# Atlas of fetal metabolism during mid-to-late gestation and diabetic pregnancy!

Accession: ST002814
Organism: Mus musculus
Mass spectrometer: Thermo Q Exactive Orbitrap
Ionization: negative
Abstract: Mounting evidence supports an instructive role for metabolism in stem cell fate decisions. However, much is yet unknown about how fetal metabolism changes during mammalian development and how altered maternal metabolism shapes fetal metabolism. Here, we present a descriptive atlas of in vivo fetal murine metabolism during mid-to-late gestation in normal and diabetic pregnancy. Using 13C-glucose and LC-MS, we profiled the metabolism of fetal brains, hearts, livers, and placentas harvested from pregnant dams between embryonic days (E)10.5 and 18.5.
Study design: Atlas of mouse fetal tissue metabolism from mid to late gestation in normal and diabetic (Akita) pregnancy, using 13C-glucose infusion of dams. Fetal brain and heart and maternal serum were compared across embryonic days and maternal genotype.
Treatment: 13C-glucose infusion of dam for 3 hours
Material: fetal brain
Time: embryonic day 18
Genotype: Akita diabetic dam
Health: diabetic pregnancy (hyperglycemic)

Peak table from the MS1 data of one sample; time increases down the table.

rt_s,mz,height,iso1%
1037,604.7368,2.0e4,-
1040,182.8987,7.8e4,-
1040,586.6994,2.7e4,-
1040,604.6735,2.4e4,-
1040,566.7175,2.1e4,-
1040,740.5853,1.7e4,-
1040,704.6270,1.5e4,-
1040,511.7354,1.5e4,-
1040,824.5668,1.4e4,-
1044,702.6300,3.3e4,-
1044,548.7440,2.2e4,-
1044,311.1683,1.9e4,-
1044,686.6535,1.5e4,-
1044,724.6115,1.5e4,-
1044,764.6292,1.2e4,-
1048,620.6748,1.3e4,-
1051,512.7311,1.3e4,-
1054,116.9238,7.8e4,-
1054,182.8956,7.3e4,-
1054,182.9548,6.7e4,-
1054,184.9514,2.3e4,-
1054,95.0037,1.6e4,-
1054,628.6651,1.5e4,-
1054,94.9818,1.3e4,-
1058,123.9451,2.5e4,-
1058,325.1837,1.4e4,-
1058,730.6111,1.2e4,-
1062,184.9870,3.0e4,-
1062,396.7951,1.8e4,-
1062,117.9534,1.4e4,-
1065,105.9346,2.6e4,-
1065,160.8950,2.0e4,-
1065,72.9521,1.6e4,-
1065,470.7601,1.4e4,-
1065,518.7345,1.3e4,-
1065,514.7092,1.2e4,-
1068,182.9884,8.3e4,-
1068,314.8504,3.0e4,-
1068,336.8082,2.2e4,-
1068,370.8042,2.0e4,-
1068,103.9976,1.8e4,-
1068,94.9683,1.8e4,-
1072,376.7986,3.0e4,-
1072,340.8293,2.7e4,-
1072,294.8511,2.5e4,-
1072,272.8373,1.6e4,-
1072,190.8909,1.6e4,-
1072,118.0077,1.3e4,-
1072,276.8950,1.3e4,-
1075,254.8623,5.9e4,-
1075,238.8841,3.8e4,-
1075,298.8758,3.0e4,-
1075,184.8943,2.5e4,-
1075,380.8216,1.9e4,-
1075,256.8953,1.7e4,-
1075,392.7735,1.6e4,-
1075,266.8924,1.6e4,-
1075,270.8482,1.6e4,-
1075,354.8184,1.2e4,-
1079,278.8771,5.1e4,-
1079,360.8243,3.7e4,-
1079,124.0061,2.7e4,-
1079,442.7683,2.5e4,-
1079,482.7611,2.0e4,-
1079,426.7948,1.8e4,-
1079,338.8443,1.4e4,-
1079,280.8751,1.2e4,-
1082,210.9253,5.9e4,-
1082,320.8333,3.0e4,-
1082,324.8556,1.8e4,-
1082,408.8072,1.2e4,-
1086,222.9102,3.6e4,-
1086,344.8504,3.5e4,-
1086,366.8435,2.7e4,-
1086,282.9027,2.2e4,-
1086,192.9149,1.6e4,-
1086,174.9171,1.5e4,-
1086,364.8479,1.5e4,-
1086,196.9311,1.4e4,-
1086,432.8155,1.3e4,-
1086,386.8256,1.2e4,-
1090,244.9053,1.1e5,-
1090,270.8927,5.3e4,-
1090,304.8600,2.2e4,-
1090,250.9183,2.0e4,-
1090,78.9576,1.5e4,-
1090,292.8741,1.4e4,-
1090,410.8211,1.4e4,-
1090,240.9213,1.4e4,-
1090,310.8850,1.3e4,-
1090,352.8400,1.3e4,-
1093,238.8884,6.1e4,-
1093,262.9031,5.2e4,-
1093,310.8770,4.7e4,-
1093,154.9459,2.0e4,-
1093,392.8341,2.0e4,-
1093,322.8706,1.4e4,-
1097,330.8591,2.1e4,-
1097,350.8695,1.9e4,-
1097,327.9844,1.4e4,-
1100,288.8946,3.1e4,-
1100,370.8520,2.3e4,-
1108,184.8954,1.8e4,-
1108,143.9143,1.6e4,-
1108,352.8936,1.2e4,-
1111,182.9352,8.1e4,-
1111,184.9319,2.6e4,-
1111,178.9022,1.5e4,-
1111,224.9471,1.3e4,-
1115,162.9592,3.0e4,-
1115,328.8780,2.2e4,-
1115,224.9148,1.3e4,-
1118,158.9428,2.1e4,-
1118,410.8348,1.4e4,-
1118,171.9592,1.3e4,-
1122,188.9383,1.5e5,-
1122,206.9488,6.1e4,-
1122,154.9460,2.7e4,-
1122,294.9029,2.6e4,-
1126,122.9662,2.3e5,-
1126,376.8598,2.8e4,-
1126,181.9577,1.5e4,-
1126,334.8932,1.2e4,-
1129,182.9562,6.2e4,-
1129,312.9014,2.2e4,-
1129,306.8968,2.0e4,-
1129,266.9290,1.9e4,-
1129,300.9040,1.4e4,-
1133,118.9502,1.7e4,-
1136,182.9909,8.0e4,-
1136,166.9562,7.0e4,-
1136,246.9293,6.7e4,-
1136,200.9565,6.0e4,-
1136,320.8901,1.5e4,-
1140,184.9668,1.1e5,-
1140,140.9768,8.7e4,-
1140,183.0272,6.2e4,-
1144,276.9009,2.1e4,-
1144,288.8862,1.7e4,-
1144,260.9233,1.6e4,-
1144,182.9464,1.4e4,-
1147,234.9442,2.9e4,-
1147,176.9410,2.8e4,-
1147,182.9962,2.0e4,-
1147,133.0170,1.8e4,-
1151,123.9451,2.9e4,-
1151,178.9745,2.8e4,-
1151,195.9049,2.4e4,-
1151,232.9364,1.4e4,-
1151,248.9270,1.2e4,-
1154,96.9587,1.4e4,-
1161,182.9371,8.2e4,-
1161,94.9821,1.5e4,-
1165,184.9895,2.7e4,-
1165,194.9635,2.1e4,-
1165,165.9422,1.4e4,-
1168,182.9563,5.7e4,-
1168,206.9365,2.1e4,-
1172,189.9576,1.3e4,-
1175,183.0287,8.2e4,-
1175,315.8848,1.7e4,-
1175,95.0037,1.6e4,-
1175,258.9475,1.4e4,-
1179,255.9181,1.8e4,-
1182,182.8966,7.8e4,-
1182,184.8925,2.6e4,-
1186,354.8780,5.5e4,18
1186,160.9636,2.8e4,-
1186,184.9515,1.8e4,-
1193,254.9186,1.6e5,-
1193,296.8818,1.6e4,-
1200,95.0040,1.7e4,-
1203,183.0304,7.0e4,-
1203,182.9390,2.8e4,-
1203,154.9460,2.6e4,-
1203,185.0285,2.4e4,-
1207,276.9256,2.1e4,-
1207,192.9186,1.3e4,-
1217,182.8977,7.5e4,-
1217,184.8942,2.4e4,-
1221,194.9514,1.2e5,-
1221,234.9320,2.0e4,-
1224,184.9861,2.3e4,-
1228,182.9911,6.0e4,-
1228,75.9932,1.4e4,-
1231,95.0043,1.4e4,-
1235,192.9749,2.2e4,-
1235,348.8606,1.7e4,-
1242,182.9359,8.2e4,-
1242,182.8994,5.1e4,-
1242,294.9110,3.5e4,-
1242,184.9328,2.8e4,-
1242,94.9690,1.7e4,-
1242,370.8421,1.4e4,-
1245,182.9877,6.9e4,-
1245,388.8530,1.8e4,-
1245,394.8590,1.3e4,-
1249,350.8938,1.5e4,-
1255,198.9486,2.0e4,-
1255,136.9482,1.5e4,-
1255,256.9155,1.2e4,-
1259,140.9643,1.6e5,-
1259,183.0297,6.7e4,-
1266,312.9092,2.4e4,28
1270,182.9988,1.6e4,-
1270,184.9535,1.2e4,-
1273,182.9304,3.5e4,-
1276,94.9693,1.6e4,-
1276,168.9476,1.2e4,-
1283,134.9843,6.2e4,-
1283,154.9710,4.4e4,-
1283,174.9401,1.8e4,-
1283,288.0699,1.6e4,-
1287,120.9710,1.8e5,-
1287,182.9908,7.3e4,-
1287,254.9305,2.2e4,-
1290,252.9433,3.2e4,-
1290,251.9467,3.2e4,-
1290,232.9489,2.5e4,-
1290,142.9619,2.4e4,-
1297,182.9377,8.2e4,-
1297,168.9600,5.7e4,-
1297,184.9344,2.7e4,-
1297,94.9822,1.3e4,-
1304,328.8874,1.8e4,-
1307,183.0275,7.9e4,-
1307,173.9690,1.7e4,-
1311,154.9585,6.5e4,-
1311,212.9495,3.1e4,19
1311,268.9199,1.4e4,-
1315,272.9162,2.1e4,-
1318,372.8757,2.7e4,-
1318,152.9700,1.4e4,-
1321,292.9159,2.3e4,-
1321,113.0343,1.3e4,-
1325,290.9273,1.2e4,-
1332,370.8921,1.5e4,-
1335,182.8941,1.6e4,-
1335,182.9816,1.4e4,-
1338,183.0296,6.5e4,-
1338,152.9823,4.0e4,-
1338,243.9800,3.0e4,-
1338,228.9269,1.6e4,-
1349,216.9148,1.7e4,-
1353,114.9503,5.6e4,-
1353,132.9830,3.5e4,-
1353,214.9330,2.8e4,-
1356,134.9598,6.8e4,-
1356,182.8959,6.0e4,-
1356,148.9606,5.2e4,15
1356,188.9534,3.4e4,-
1356,176.9348,3.2e4,-
1356,256.8903,2.8e4,-
1356,190.9178,2.5e4,-
1359,156.9419,2.3e5,-
1359,140.9643,1.6e5,13
1359,222.9143,1.2e5,-
1359,180.9571,1.0e5,-
1359,74.9924,1.0e5,-
1359,109.0394,3.9e4,-
1359,158.9748,3.4e4,-
1359,172.9756,2.5e4,-
1359,83.0237,2.2e4,-
1359,136.0503,2.1e4,-
1359,238.9480,2.1e4,-
1359,112.9346,2.0e4,-
1359,125.0343,1.8e4,-
1359,76.9900,1.7e4,-
1359,174.9733,1.3e4,-
1359,122.0346,1.2e4,-
1363,106.0397,4.4e4,-
1363,268.0708,3.6e4,-
1363,262.9071,2.6e4,-
1363,305.9939,2.0e4,-
1363,150.9368,1.7e4,-
1363,290.0165,1.6e4,-
1363,240.0218,1.4e4,-
1363,148.0504,1.3e4,-
1366,182.9356,9.2e4,-
1366,184.9321,3.0e4,-
1366,294.9030,2.5e4,-
1366,94.9688,2.5e4,-
1370,228.9312,8.7e4,-
1370,182.9543,7.5e4,-
1370,94.9553,1.7e4,-
1370,498.8281,1.5e4,-
1370,316.0443,1.3e4,-
1370,308.0570,1.3e4,-
1373,328.9244,2.2e5,16
1373,325.1836,2.0e5,20
1373,235.1208,1.1e5,15
1373,292.1915,5.8e4,25
1373,414.8444,4.6e4,22
1373,290.0288,4.6e4,-
1373,134.9718,4.3e4,-
1373,332.8957,4.3e4,-
1373,339.1991,4.2e4,24
1373,221.1539,3.9e4,-
1373,117.9273,2.9e4,-
1373,336.8674,2.9e4,-
1373,276.1964,2.7e4,-
1373,272.0183,2.6e4,-
1373,436.8258,1.9e4,-
1373,207.1381,1.6e4,-
1373,166.0775,1.6e4,-
1373,377.9820,1.5e4,-
1373,257.2393,1.4e4,-
1373,155.9457,1.4e4,-
1373,264.1600,1.4e4,-
1373,143.9143,1.4e4,-
1373,110.9987,1.3e4,-
1373,234.1492,1.2e4,-
1373,114.9328,1.2e4,-
1376,311.1682,2.4e5,18
1376,194.9049,2.3e5,-
1376,406.9016,2.0e5,19
1376,314.8855,1.0e5,-
1376,297.1524,8.8e4,16
1376,392.8627,5.8e4,20
1376,182.9300,4.4e4,-
1376,265.1476,4.3e4,-
1376,195.9048,3.9e4,-
1376,272.8828,3.8e4,-
1376,194.9391,3.4e4,-
1376,490.8730,3.3e4,-
1376,207.0111,2.6e4,-
1376,492.8712,2.5e4,-
1376,184.9514,2.4e4,-
1376,253.1441,2.1e4,-
1376,277.1838,2.0e4,-
1376,226.1803,1.9e4,-
1376,291.1998,1.8e4,-
1376,235.1332,1.6e4,-
1376,488.8762,1.6e4,-
1376,510.8747,1.5e4,-
1376,372.9141,1.2e4,-
1380,154.9461,1.4e5,-
1380,232.9240,1.2e5,-
1380,173.9564,1.0e5,13
1380,182.8956,7.1e4,-
1380,174.9536,6.6e4,-
1380,189.1306,5.0e4,-
1380,312.0106,4.0e4,-
1380,499.1483,2.4e4,-
1380,485.1328,2.3e4,-
1380,278.1869,2.0e4,-
1380,148.9512,2.0e4,-
1380,210.9308,1.9e4,-
1380,247.1810,1.9e4,-
1380,388.8911,1.6e4,-
1380,156.9539,1.6e4,-
1380,292.8910,1.4e4,-
1380,494.8670,1.4e4,-
1380,236.1650,1.4e4,-
1380,248.1650,1.4e4,-
1380,299.2587,1.3e4,-
1383,235.1808,9.8e4,-
1383,183.0278,8.9e4,-
1383,235.9529,4.8e4,-
1383,208.9337,4.3e4,-
1383,205.1588,4.1e4,-
1383,185.0263,3.3e4,-
1383,310.9016,2.9e4,-
1383,95.0038,2.6e4,-
1383,160.0755,2.0e4,-
1383,133.0645,2.0e4,-
1383,233.9236,1.8e4,-
1383,361.2594,1.6e4,-
1383,195.1019,1.3e4,-
1383,172.9816,1.3e4,-
1383,313.9304,1.2e4,-
1383,166.0604,1.2e4,-
1386,248.9727,4.4e4,-
1386,158.9104,2.9e4,-
1386,105.9346,2.6e4,-
1386,160.9103,2.4e4,-
1386,167.1178,2.2e4,-
1386,233.1903,1.7e4,-
1386,176.8423,1.6e4,-
1386,219.2106,1.4e4,-
1386,219.1389,1.4e4,-
1386,219.2606,1.3e4,-
1390,114.9349,4.3e4,-
1390,182.9963,2.9e4,-
1390,184.8947,2.8e4,-
1390,484.8786,2.5e4,-
1390,398.8722,2.4e4,-
1390,123.9008,2.3e4,-
1390,163.1115,1.9e4,-
1390,182.9271,1.6e4,-
1390,94.9758,1.5e4,-
1390,192.0219,1.3e4,-
1393,182.9909,1.0e5,-
1393,182.9376,9.6e4,-
1393,343.0627,4.3e4,-
1393,120.0441,3.4e4,-
1393,184.9334,2.7e4,-
1393,127.9468,1.6e4,-
1397,411.0889,6.9e4,21
1397,338.8945,1.5e4,-
